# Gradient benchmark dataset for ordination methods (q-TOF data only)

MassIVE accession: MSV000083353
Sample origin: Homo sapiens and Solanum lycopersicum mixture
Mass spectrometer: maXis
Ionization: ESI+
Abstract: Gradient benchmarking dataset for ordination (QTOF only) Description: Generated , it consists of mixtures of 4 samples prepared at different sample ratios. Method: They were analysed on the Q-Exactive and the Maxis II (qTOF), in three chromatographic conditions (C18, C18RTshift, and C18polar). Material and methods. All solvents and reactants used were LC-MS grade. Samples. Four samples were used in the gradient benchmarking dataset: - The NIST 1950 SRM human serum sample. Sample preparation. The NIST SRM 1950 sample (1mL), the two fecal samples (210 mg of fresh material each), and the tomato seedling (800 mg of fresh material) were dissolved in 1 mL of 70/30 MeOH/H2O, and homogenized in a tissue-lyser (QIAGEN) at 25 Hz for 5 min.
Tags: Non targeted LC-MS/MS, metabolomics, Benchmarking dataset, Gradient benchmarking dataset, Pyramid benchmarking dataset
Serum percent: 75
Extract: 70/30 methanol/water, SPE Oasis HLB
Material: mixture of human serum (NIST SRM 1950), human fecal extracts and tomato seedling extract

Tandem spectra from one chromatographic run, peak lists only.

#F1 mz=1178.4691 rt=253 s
| m/z | rel. int. |
|---|---|
| 120.081 | 7 |
| 121.027 | 5 |
| 126.053 | 15 |
| 129.100 | 10 |
| 136.075 | 6 |
| 138.056 | 12 |
| 144.065 | 15 |
| 154.045 | 4 |
| 161.089 | 7 |
| 167.037 | 8 |
| 168.066 | 8 |
| 179.034 | 5 |
| 186.074 | 30 |
| 187.079 | 7 |
| 189.087 | 19 |
| 196.057 | 4 |
| 197.040 | 8 |
| 201.087 | 8 |
| 204.087 | 37 |
| 205.089 | 8 |
| 215.064 | 6 |
| 217.080 | 20 |
| 232.081 | 8 |
| 253.084 | 4 |
| 254.148 | 4 |
| 256.084 | 7 |
| 274.091 | 100 |
| 275.099 | 11 |
| 276.103 | 5 |
| 288.116 | 9 |
| 292.102 | 33 |
| 293.108 | 6 |
| 316.121 | 5 |
| 369.184 | 4 |
| 603.223 | 5 |
| 1097.569 | 5 |

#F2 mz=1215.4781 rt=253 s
| m/z | rel. int. |
|---|---|
| 120.078 | 7 |
| 121.024 | 8 |
| 126.052 | 13 |
| 129.100 | 4 |
| 138.053 | 8 |
| 140.068 | 4 |
| 144.065 | 8 |
| 161.093 | 6 |
| 167.034 | 12 |
| 168.036 | 4 |
| 168.069 | 6 |
| 172.060 | 4 |
| 179.034 | 4 |
| 186.075 | 26 |
| 187.079 | 5 |
| 189.085 | 10 |
| 197.042 | 12 |
| 204.087 | 43 |
| 205.088 | 8 |
| 215.055 | 7 |
| 217.082 | 16 |
| 232.083 | 5 |
| 238.076 | 4 |
| 256.082 | 9 |
| 274.025 | 4 |
| 274.091 | 100 |
| 275.098 | 17 |
| 288.124 | 13 |
| 292.103 | 34 |
| 293.108 | 9 |
| 366.144 | 5 |
| 387.150 | 4 |
| 417.164 | 5 |
| 658.224 | 3 |
| 803.350 | 3 |
| 1097.593 | 4 |

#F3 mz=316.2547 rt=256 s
| m/z | rel. int. |
|---|---|
| 84.080 | 3 |
| 85.028 | 100 |
| 86.027 | 3 |
| 95.080 | 5 |
| 129.075 | 6 |
| 144.102 | 26 |
| 145.104 | 4 |
| 149.063 | 3 |
| 155.143 | 6 |
| 162.114 | 4 |
| 173.156 | 5 |
| 182.103 | 3 |
| 201.037 | 5 |
| 254.056 | 5 |
| 257.177 | 29 |
| 258.187 | 6 |

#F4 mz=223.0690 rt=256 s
| m/z | rel. int. |
|---|---|
| 117.074 | 10 |
| 169.036 | 41 |
| 171.014 | 20 |
| 189.026 | 11 |
| 190.969 | 12 |
| 190.999 | 55 |
| 192.001 | 15 |
| 192.994 | 11 |
| 196.969 | 10 |
| 207.034 | 71 |
| 208.028 | 29 |
| 209.012 | 100 |
| 210.012 | 33 |
| 214.988 | 12 |
| 216.939 | 10 |

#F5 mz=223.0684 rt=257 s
| m/z | rel. int. |
|---|---|
| 88.930 | 7 |
| 118.997 | 6 |
| 151.019 | 9 |
| 164.989 | 19 |
| 166.990 | 7 |
| 169.035 | 23 |
| 170.034 | 12 |
| 171.012 | 10 |
| 178.962 | 7 |
| 179.003 | 11 |
| 191.002 | 100 |
| 192.004 | 13 |
| 192.998 | 17 |
| 194.994 | 8 |
| 196.974 | 12 |
| 198.985 | 12 |
| 206.998 | 14 |
| 207.032 | 64 |
| 208.030 | 11 |
| 209.012 | 99 |
| 210.013 | 9 |
| 211.004 | 7 |
| 216.972 | 8 |
| 217.003 | 8 |

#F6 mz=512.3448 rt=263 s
| m/z | rel. int. |
|---|---|
| 86.096 | 3 |
| 104.106 | 16 |
| 125.001 | 6 |
| 184.073 | 100 |
| 185.077 | 4 |
| 258.108 | 3 |
| 311.261 | 2 |
| 494.327 | 4 |

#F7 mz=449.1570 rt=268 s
| m/z | rel. int. |
|---|---|
| 83.049 | 7 |
| 93.069 | 8 |
| 109.098 | 8 |
| 131.090 | 6 |
| 145.101 | 8 |
| 146.102 | 7 |
| 147.115 | 11 |
| 151.015 | 19 |
| 163.016 | 14 |
| 175.021 | 7 |
| 185.052 | 7 |
| 201.160 | 6 |
| 227.166 | 6 |
| 269.217 | 6 |
| 289.221 | 6 |
| 295.147 | 6 |
| 305.226 | 11 |
| 309.260 | 19 |
| 310.264 | 6 |
| 311.240 | 6 |
| 337.025 | 100 |
| 337.253 | 8 |
| 338.021 | 9 |
| 341.252 | 7 |
| 385.824 | 6 |
| 393.089 | 42 |

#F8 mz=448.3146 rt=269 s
| m/z | rel. int. |
|---|---|
| 123.115 | 7 |
| 133.064 | 15 |
| 133.100 | 7 |
| 145.103 | 39 |
| 147.114 | 10 |
| 149.132 | 28 |
| 157.100 | 8 |
| 159.114 | 12 |
| 161.133 | 14 |
| 163.146 | 9 |
| 169.097 | 8 |
| 173.133 | 12 |
| 199.148 | 28 |
| 201.159 | 13 |
| 211.155 | 9 |
| 213.166 | 9 |
| 214.167 | 7 |
| 215.183 | 8 |
| 225.133 | 7 |
| 225.164 | 7 |
| 227.180 | 9 |
| 241.159 | 7 |
| 241.190 | 9 |
| 255.173 | 11 |
| 281.188 | 11 |
| 299.210 | 7 |
| 309.257 | 100 |
| 310.262 | 17 |
| 319.243 | 7 |
| 337.021 | 31 |
| 337.255 | 16 |
| 338.260 | 9 |
| 355.264 | 46 |
| 356.270 | 12 |
| 393.089 | 8 |
| 430.293 | 7 |

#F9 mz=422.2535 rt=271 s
| m/z | rel. int. |
|---|---|
| 108.080 | 7 |
| 130.064 | 100 |
| 131.067 | 9 |
| 150.091 | 6 |
| 168.101 | 31 |
| 169.105 | 4 |
| 180.101 | 33 |
| 181.107 | 4 |
| 293.189 | 3 |
| 295.145 | 3 |

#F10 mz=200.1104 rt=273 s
| m/z | rel. int. |
|---|---|
| 106.065 | 29 |
| 107.067 | 5 |
| 108.045 | 18 |
| 109.051 | 100 |
| 110.055 | 16 |
| 128.952 | 6 |
| 138.950 | 6 |
| 165.070 | 7 |
| 185.083 | 9 |
| 200.110 | 25 |

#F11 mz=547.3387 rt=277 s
| m/z | rel. int. |
|---|---|
| 126.091 | 2 |
| 255.150 | 49 |
| 256.154 | 9 |
| 271.141 | 3 |
| 362.223 | 4 |
| 422.244 | 100 |
| 423.248 | 24 |
| 424.250 | 3 |
| 547.331 | 9 |

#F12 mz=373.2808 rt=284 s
| m/z | rel. int. |
|---|---|
| 95.082 | 8 |
| 107.084 | 17 |
| 119.084 | 9 |
| 121.101 | 8 |
| 123.077 | 9 |
| 131.084 | 7 |
| 133.102 | 9 |
| 145.099 | 24 |
| 147.117 | 8 |
| 149.094 | 7 |
| 157.101 | 10 |
| 159.113 | 10 |
| 173.131 | 25 |
| 185.132 | 12 |
| 197.134 | 9 |
| 199.146 | 23 |
| 202.114 | 6 |
| 211.146 | 16 |
| 213.165 | 26 |
| 215.178 | 7 |
| 227.141 | 10 |
| 227.182 | 30 |
| 237.169 | 8 |
| 239.175 | 26 |
| 245.151 | 8 |
| 247.167 | 9 |
| 247.934 | 10 |
| 254.201 | 35 |
| 259.165 | 7 |
| 271.933 | 8 |
| 273.182 | 14 |
| 287.201 | 9 |
| 340.242 | 9 |
| 355.265 | 100 |
| 355.954 | 11 |
| 356.264 | 22 |
